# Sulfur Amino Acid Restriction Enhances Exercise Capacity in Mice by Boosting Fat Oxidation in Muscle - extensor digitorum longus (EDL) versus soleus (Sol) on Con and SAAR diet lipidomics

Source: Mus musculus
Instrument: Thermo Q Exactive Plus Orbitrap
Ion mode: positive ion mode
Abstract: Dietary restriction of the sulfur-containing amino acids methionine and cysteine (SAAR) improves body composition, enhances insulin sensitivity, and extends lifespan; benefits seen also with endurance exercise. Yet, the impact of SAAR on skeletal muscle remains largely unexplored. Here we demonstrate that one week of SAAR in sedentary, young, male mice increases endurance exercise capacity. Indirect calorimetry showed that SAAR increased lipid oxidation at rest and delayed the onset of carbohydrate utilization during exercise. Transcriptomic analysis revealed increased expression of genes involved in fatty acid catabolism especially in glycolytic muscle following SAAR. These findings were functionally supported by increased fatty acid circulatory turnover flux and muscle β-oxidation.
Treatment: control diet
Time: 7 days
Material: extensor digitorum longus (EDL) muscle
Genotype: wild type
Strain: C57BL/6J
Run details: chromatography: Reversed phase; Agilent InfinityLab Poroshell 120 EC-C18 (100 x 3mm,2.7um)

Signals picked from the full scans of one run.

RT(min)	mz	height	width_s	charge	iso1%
20.21	976.830	7.7e5	22	-	-
20.21	996.895	5.9e5	11	1	56
20.21	866.815	3.5e5	8	1	74
20.21	931.770	3.2e5	7	-	-
20.21	465.376	2.6e5	8	-	-
20.21	844.740	2.3e5	10	-	-
20.21	818.870	2.2e5	7	-	-
20.21	824.019	2.0e5	6	-	-
20.21	513.303	1.7e5	8	-	-
20.21	833.778	1.7e5	10	-	-
20.21	447.346	1.5e5	17	-	-
20.23	892.813	5.2e5	6	-	-
20.23	938.817	4.1e5	14	-	-
20.23	748.788	1.9e5	10	-	-
20.26	892.832	1.2e6	10	1	66
20.26	922.843	8.8e5	10	1	68
20.26	851.584	6.5e5	10	1	58
20.26	833.757	3.4e5	11	-	-
20.26	835.758	2.5e5	10	-	-
20.26	419.242	2.4e5	10	-	-
20.26	653.673	2.1e5	10	-	-
20.26	871.714	1.8e5	8	-	-
20.26	502.337	1.5e5	15	-	-
20.28	849.999	6.7e5	8	1	50
20.28	714.618	5.4e5	10	-	-
20.28	964.851	3.7e5	11	1	75
20.28	597.450	2.3e5	49	-	-
20.28	549.487	2.3e5	8	-	-
20.28	277.179	2.0e5	15	-	-
20.28	538.538	1.7e5	20	-	-
20.30	984.874	1.3e6	10	-	-
20.30	719.648	1.8e5	33	-	-
20.30	377.195	1.7e5	6	-	-
20.30	502.411	1.7e5	32	-	-
20.30	492.316	1.5e5	31	-	-
20.33	948.858	1.0e6	13	1	77
20.33	875.977	8.5e5	11	-	-
20.33	593.597	1.9e5	11	-	-
20.33	259.282	1.9e5	8	-	-
20.33	815.780	1.9e5	10	-	-
20.33	898.733	1.7e5	8	-	-
20.35	941.827	1.2e6	11	1	70
20.35	859.774	6.2e5	10	1	62
20.35	918.828	5.8e5	8	-	-
20.35	990.868	3.8e5	10	1	78
20.35	976.887	3.5e5	13	-	-
20.35	746.703	2.5e5	8	-	-
20.35	709.680	1.6e5	21	-	-
20.37	742.670	9.9e5	7	1	44
20.37	877.637	8.0e5	7	1	65
20.37	987.875	1.8e5	7	-	-
20.37	858.789	1.7e5	10	-	-
20.37	576.506	1.5e5	7	-	-
20.40	977.834	4.6e5	24	-	-
20.40	639.658	1.5e5	15	-	-
20.42	901.950	6.5e5	13	-	-
20.42	666.599	3.9e5	25	-	-
20.42	940.831	3.0e5	22	-	-
20.42	762.805	1.8e5	14	-	-
20.44	974.873	9.1e5	17	1	77
20.44	967.842	8.2e5	11	1	63
20.44	943.843	7.7e5	13	1	39
20.44	576.373	1.7e5	20	-	-
20.44	787.711	1.6e5	20	-	-
20.44	579.534	1.6e5	8	-	-
20.44	312.362	1.6e5	8	-	-
20.47	958.843	5.0e5	11	1	77
20.47	904.691	3.9e5	14	-	-
20.47	886.793	3.4e5	8	-	-
20.47	923.746	3.0e5	13	1	69
20.47	602.522	2.0e5	7	-	-
20.47	806.758	2.0e5	7	-	-
20.47	508.347	1.7e5	24	-	-
20.47	534.327	1.5e5	14	-	-
20.49	885.790	3.3e5	13	-	-
20.49	563.612	2.6e5	13	-	-
20.49	880.776	2.2e5	10	-	-
20.51	901.963	3.2e5	6	-	-
20.51	490.300	1.6e5	7	-	-
20.51	591.534	1.5e5	6	-	-
20.51	846.899	1.5e5	21	-	-
20.54	998.911	5.3e5	14	1	50
20.54	978.847	5.1e5	29	1	74
20.54	906.791	4.1e5	10	-	-
20.54	601.518	3.5e5	14	-	-
20.54	949.646	2.6e5	13	1	60
20.56	956.862	1.3e6	14	1	68
20.56	882.790	7.6e5	11	1	68
20.56	791.704	4.6e5	10	1	55
20.56	808.774	4.0e5	10	1	53
20.56	832.775	3.7e5	10	1	60
20.56	671.573	2.8e5	8	1	51
20.56	776.821	1.7e5	27	-	-
20.58	933.787	9.4e5	11	1	73
20.60	908.805	1.2e6	11	1	62
20.60	834.791	7.5e5	13	1	57
20.60	895.773	2.8e5	8	-	-
20.60	964.831	1.9e5	13	1	72
20.63	806.569	1.2e6	10	1	56
20.63	594.654	4.5e5	14	1	50
20.63	760.585	4.1e5	7	-	-
20.63	782.569	3.8e5	7	-	-
20.63	858.790	3.3e5	8	1	62
20.63	577.628	3.2e5	18	1	47
20.63	845.741	1.7e5	24	-	-
20.63	834.600	1.5e5	10	-	-
20.65	934.821	2.6e5	11	1	67
20.67	922.879	1.1e6	10	1	61
20.67	908.861	4.8e5	10	-	-
20.67	857.756	4.4e5	10	1	63
20.67	884.805	3.2e5	10	1	67
20.67	921.789	2.8e5	8	1	84
20.70	860.807	7.4e5	10	1	58
20.70	692.634	2.5e5	7	1	49
20.70	894.850	1.8e5	10	-	-
20.72	608.670	4.6e5	17	1	59
20.72	579.534	4.4e5	14	1	41
20.72	910.817	3.4e5	17	1	68
20.72	950.874	1.9e5	8	-	-
20.74	883.772	1.3e6	10	1	57
20.74	942.848	7.6e5	14	1	65
20.79	605.550	6.0e5	11	1	36
20.81	976.889	2.3e5	11	1	52
20.81	969.860	1.5e5	8	-	-
